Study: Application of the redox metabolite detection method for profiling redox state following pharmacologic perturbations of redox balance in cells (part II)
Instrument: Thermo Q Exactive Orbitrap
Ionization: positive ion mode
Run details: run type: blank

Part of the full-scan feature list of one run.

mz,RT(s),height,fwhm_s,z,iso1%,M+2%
180.101,1187,2.4e4,9,-,-,-
194.154,1187,2.3e4,24,-,-,-
73.065,1187,1.9e4,9,-,-,-
220.937,1187,1.8e4,9,-,-,-
157.086,1189,2.8e4,11,-,-,-
206.066,1189,2.4e4,11,-,-,-
123.080,1189,2.3e4,24,-,-,-
217.106,1189,1.8e4,13,-,-,-
288.195,1189,1.8e4,9,-,-,-
226.158,1191,3.5e4,13,-,-,-
166.046,1191,3.1e4,22,-,-,-
322.878,1191,2.7e4,13,-,-,-
166.975,1191,2.3e4,46,-,-,-
202.068,1191,2.2e4,9,-,-,-
162.099,1191,2.2e4,15,-,-,-
195.983,1191,2.0e4,15,-,-,-
200.128,1191,1.8e4,11,-,-,-
357.282,1194,2.6e4,26,-,-,-
332.161,1194,2.4e4,9,-,-,-
155.982,1194,2.0e4,9,-,-,-
259.962,1194,1.9e4,13,-,-,-
476.197,1194,1.8e4,11,-,-,-
612.180,1196,3.4e4,35,-,-,-
268.103,1196,3.3e4,26,-,-,-
236.896,1196,3.1e4,20,-,-,-
86.060,1196,3.0e4,44,-,-,-
138.055,1196,2.8e4,13,-,-,-
158.081,1196,2.5e4,77,-,-,-
183.138,1196,2.3e4,24,-,-,-
285.183,1198,3.7e4,48,-,-,-
184.920,1198,3.4e4,31,-,-,-
391.283,1198,2.7e4,22,-,-,-
262.143,1198,2.7e4,9,-,-,-
208.938,1198,2.7e4,13,-,-,-
230.174,1198,2.6e4,26,-,-,-
304.174,1198,2.6e4,68,-,-,-
113.115,1198,2.6e4,9,-,-,-
111.117,1198,2.3e4,28,-,-,-
187.132,1198,2.0e4,18,-,-,-
157.097,1198,1.6e4,9,-,-,-
464.143,1200,3.4e4,46,-,-,-
174.992,1200,3.3e4,18,-,-,-
292.141,1200,2.9e4,9,-,-,-
264.933,1200,2.7e4,35,-,-,-
144.138,1200,2.3e4,33,-,-,-
148.172,1200,2.3e4,33,-,-,-
157.086,1200,2.2e4,9,-,-,-
73.065,1200,2.0e4,11,-,-,-
121.101,1200,1.9e4,9,-,-,-
146.212,1200,1.6e4,11,-,-,-
102.055,1202,3.6e4,131,-,-,-
227.175,1202,3.0e4,9,-,-,-
129.091,1202,2.9e4,28,-,-,-
184.180,1202,2.3e4,18,-,-,-
464.372,1202,2.0e4,9,-,-,-
136.075,1205,3.8e4,72,-,-,-
219.195,1205,3.3e4,35,-,-,-
197.153,1205,3.2e4,15,-,-,-
219.989,1205,3.0e4,37,-,-,-
550.216,1205,2.6e4,20,-,-,-
213.184,1205,2.6e4,13,-,-,-
290.268,1205,2.6e4,13,-,-,-
201.159,1205,2.4e4,9,-,-,-
223.096,1205,2.2e4,31,-,-,-
254.174,1205,2.0e4,9,-,-,-
116.107,1205,1.9e4,15,-,-,-
83.060,1205,1.8e4,11,-,-,-
178.086,1207,2.8e4,11,-,-,-
100.075,1207,2.8e4,26,-,-,-
242.914,1207,2.7e4,13,-,-,-
306.901,1207,2.4e4,35,-,-,-
179.063,1207,2.1e4,15,-,-,-
318.900,1207,2.1e4,18,-,-,-
227.200,1207,2.0e4,9,-,-,-
112.087,1207,1.9e4,13,-,-,-
372.065,1209,3.8e4,22,-,-,-
300.644,1209,3.5e4,20,-,-,-
367.294,1209,3.2e4,31,-,-,-
257.152,1209,2.8e4,13,-,-,-
157.133,1209,2.6e4,24,-,-,-
132.065,1209,2.5e4,20,-,-,-
185.117,1209,2.5e4,13,-,-,-
286.211,1209,2.3e4,20,-,-,-
332.998,1209,2.3e4,18,-,-,-
300.201,1209,2.1e4,15,-,-,-
266.896,1209,2.0e4,9,-,-,-
251.070,1209,1.8e4,18,-,-,-
187.133,1209,1.8e4,18,-,-,-
178.968,1211,3.0e4,18,-,-,-
178.035,1211,2.5e4,42,-,-,-
226.158,1211,2.3e4,9,-,-,-
235.080,1211,2.2e4,20,-,-,-
206.066,1211,2.1e4,11,-,-,-
123.080,1213,3.5e4,28,-,-,-
256.263,1213,3.0e4,53,-,-,-
414.848,1213,2.3e4,15,-,-,-
139.075,1216,4.1e4,81,-,-,-
373.097,1216,3.4e4,35,-,-,-
181.122,1216,3.1e4,53,-,-,-
217.106,1216,2.2e4,22,-,-,-
126.091,1216,2.0e4,18,-,-,-
106.086,1218,3.4e4,31,-,-,-
758.217,1218,2.8e4,18,-,-,-
212.032,1218,2.7e4,22,-,-,-
159.065,1218,2.3e4,33,-,-,-
224.164,1218,2.2e4,11,-,-,-
334.872,1218,2.0e4,13,-,-,-
223.954,1218,1.9e4,18,-,-,-
137.096,1218,1.9e4,20,-,-,-
220.182,1218,1.4e4,15,-,-,-
215.157,1220,3.5e4,20,-,-,-
146.159,1220,3.3e4,9,-,-,-
372.065,1220,2.8e4,26,-,-,-
157.086,1220,2.4e4,20,-,-,-
162.099,1220,2.0e4,13,-,-,-
285.183,1222,3.4e4,11,-,-,-
86.060,1222,2.8e4,11,-,-,-
253.179,1222,2.7e4,18,-,-,-
219.989,1222,2.7e4,28,-,-,-
374.062,1222,2.6e4,11,-,-,-
252.122,1222,2.6e4,18,-,-,-
215.094,1222,2.6e4,37,-,-,-
169.086,1222,2.6e4,20,-,-,-
304.925,1222,2.6e4,9,-,-,-
230.174,1222,2.4e4,33,-,-,-
188.129,1222,2.4e4,11,-,-,-
221.016,1222,2.4e4,20,-,-,-
201.972,1222,2.0e4,15,-,-,-
107.085,1222,1.8e4,9,-,-,-
118.068,1224,3.6e4,9,-,-,-
312.227,1224,3.3e4,18,-,-,-
298.921,1224,3.0e4,13,-,-,-
445.119,1224,2.7e4,57,-,-,-
195.983,1224,2.6e4,20,-,-,-
156.102,1224,2.2e4,9,-,-,-
162.953,1224,2.0e4,31,-,-,-
260.879,1224,2.0e4,11,-,-,-
297.216,1224,1.9e4,11,-,-,-
113.115,1224,1.5e4,11,-,-,-
131.085,1227,2.8e4,9,-,-,-
262.143,1227,2.6e4,35,-,-,-
225.196,1227,2.5e4,50,-,-,-
194.154,1227,2.3e4,13,-,-,-
157.097,1227,1.9e4,9,-,-,-
202.068,1227,1.9e4,13,-,-,-
292.141,1229,2.9e4,11,-,-,-
300.201,1229,2.6e4,15,-,-,-
476.197,1229,2.2e4,11,-,-,-
183.138,1229,2.2e4,18,-,-,-
145.170,1229,2.1e4,15,-,-,-
184.180,1229,1.7e4,11,-,-,-
109.101,1231,2.9e4,31,-,-,-
185.117,1231,2.8e4,22,-,-,-
204.226,1231,2.3e4,11,-,-,-
195.138,1231,2.2e4,37,-,-,-
464.372,1231,2.1e4,9,-,-,-
100.075,1231,2.1e4,20,-,-,-
111.055,1231,1.8e4,18,-,-,-
125.107,1231,1.7e4,11,-,-,-
758.218,1233,2.6e4,13,-,-,-
138.055,1233,2.3e4,11,-,-,-
391.283,1233,2.3e4,9,-,-,-
203.955,1233,2.3e4,15,-,-,-
211.107,1233,2.1e4,15,-,-,-
156.138,1233,2.0e4,11,-,-,-
191.127,1235,2.4e4,13,-,-,-
300.922,1235,2.3e4,11,-,-,-
118.068,1235,2.2e4,24,-,-,-
238.954,1235,2.0e4,9,-,-,-
115.095,1235,1.8e4,9,-,-,-
274.993,1235,1.4e4,9,-,-,-
236.896,1237,3.0e4,39,-,-,-
84.044,1237,2.1e4,18,-,-,-
232.169,1237,1.9e4,15,-,-,-
86.060,1240,3.1e4,15,-,-,-
179.063,1240,2.6e4,20,-,-,-
290.268,1240,2.6e4,13,-,-,-
175.119,1240,2.5e4,22,-,-,-
200.164,1240,2.5e4,11,-,-,-
114.955,1240,2.4e4,24,-,-,-
229.235,1240,2.2e4,13,-,-,-
240.930,1240,2.1e4,18,-,-,-
247.982,1240,2.1e4,24,-,-,-
186.185,1240,2.0e4,9,-,-,-
256.983,1240,1.8e4,9,-,-,-
296.050,1240,1.7e4,9,-,-,-
285.183,1242,3.4e4,11,-,-,-
256.165,1242,2.5e4,13,-,-,-
300.903,1242,2.5e4,15,-,-,-
357.282,1242,2.5e4,9,-,-,-
244.902,1242,2.3e4,11,-,-,-
226.097,1242,2.2e4,24,-,-,-
351.936,1242,2.2e4,22,-,-,-
180.102,1242,2.1e4,15,-,-,-
151.086,1242,1.8e4,9,-,-,-
277.179,1242,1.8e4,9,-,-,-
184.180,1244,2.4e4,13,-,-,-
374.062,1244,2.2e4,9,-,-,-
162.099,1244,2.1e4,15,-,-,-
259.962,1246,2.8e4,44,-,-,-
227.200,1246,1.8e4,11,-,-,-
182.190,1248,2.9e4,11,-,-,-
178.962,1248,2.5e4,9,-,-,-
201.159,1248,2.2e4,39,-,-,-
292.141,1251,2.9e4,11,-,-,-
174.992,1251,2.6e4,42,-,-,-
168.123,1251,2.4e4,9,-,-,-
157.086,1251,1.9e4,11,-,-,-
221.016,1251,1.8e4,15,-,-,-
304.175,1253,2.3e4,13,-,-,-
758.217,1253,2.2e4,11,-,-,-
198.905,1253,1.9e4,9,-,-,-
314.146,1253,1.8e4,18,-,-,-
373.097,1255,2.4e4,13,-,-,-
274.056,1255,1.8e4,11,-,-,-
